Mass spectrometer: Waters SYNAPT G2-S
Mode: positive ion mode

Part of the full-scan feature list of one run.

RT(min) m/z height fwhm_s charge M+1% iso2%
13.88 226.910 2.1e2 43 - - -
13.88 173.870 2.0e2 55 - - -
13.88 228.382 2.0e2 36 - - -
13.88 315.839 1.8e2 24 - - -
13.96 193.917 7.9e2 78 - - -
13.96 321.885 6.3e2 47 - - -
13.96 216.938 5.6e2 35 - - -
13.96 234.863 5.3e2 43 - - -
13.96 168.925 4.0e2 49 - - -
13.96 189.946 3.0e2 36 - - -
13.96 110.961 3.0e2 39 - - -
13.96 219.934 3.0e2 36 - - -
13.96 248.904 2.8e2 44 - - -
13.96 229.884 2.5e2 23 - - -
13.96 276.886 2.5e2 24 - - -
13.96 127.973 2.4e2 36 - - -
13.96 312.840 2.4e2 28 - - -
13.96 365.830 2.2e2 28 - - -
14.01 192.932 7.1e2 31 - - -
14.01 385.838 6.2e2 49 - - -
14.01 367.825 4.9e2 36 - - -
14.01 243.901 4.7e2 43 - - -
14.01 276.882 4.6e2 36 - - -
14.01 348.885 4.4e2 24 - - -
14.01 411.756 3.6e2 32 - - -
14.01 171.944 2.6e2 24 - - -
14.01 373.815 2.5e2 31 - - -
14.01 407.791 1.3e2 36 - - -
14.09 206.948 3.4e2 44 - - -
14.09 244.914 3.0e2 55 - - -
14.09 255.943 2.6e2 39 - - -
14.09 140.970 1.9e2 28 - - -
14.09 142.930 1.6e2 28 - - -
14.15 131.967 3.2e2 31 - - -
14.15 128.972 2.6e2 55 - - -
14.15 228.883 2.6e2 39 - - -
14.15 205.910 2.0e2 28 - - -
14.15 329.876 1.5e2 34 - - -
14.21 329.839 2.0e2 44 - - -
14.21 209.874 1.8e2 42 - - -
14.28 251.900 5.6e2 47 - - -
14.28 396.789 4.1e2 39 - - -
14.28 280.866 3.3e2 44 - - -
14.28 156.973 3.1e2 55 - - -
14.28 417.874 2.4e2 39 - - -
14.28 363.862 2.3e2 47 - - -
14.28 343.812 2.2e2 28 - - -
14.28 220.925 1.8e2 28 - - -
14.28 267.954 1.4e2 28 - - -
14.34 193.947 4.2e2 39 - - -
14.34 235.875 1.6e2 28 - - -
14.47 297.872 2.6e2 16 - - -
14.47 234.947 2.5e2 28 - - -
14.47 227.938 1.7e2 28 - - -
14.55 284.925 2.0e2 47 - - -
14.55 182.935 2.0e2 36 - - -
14.55 170.977 1.6e2 20 - - -
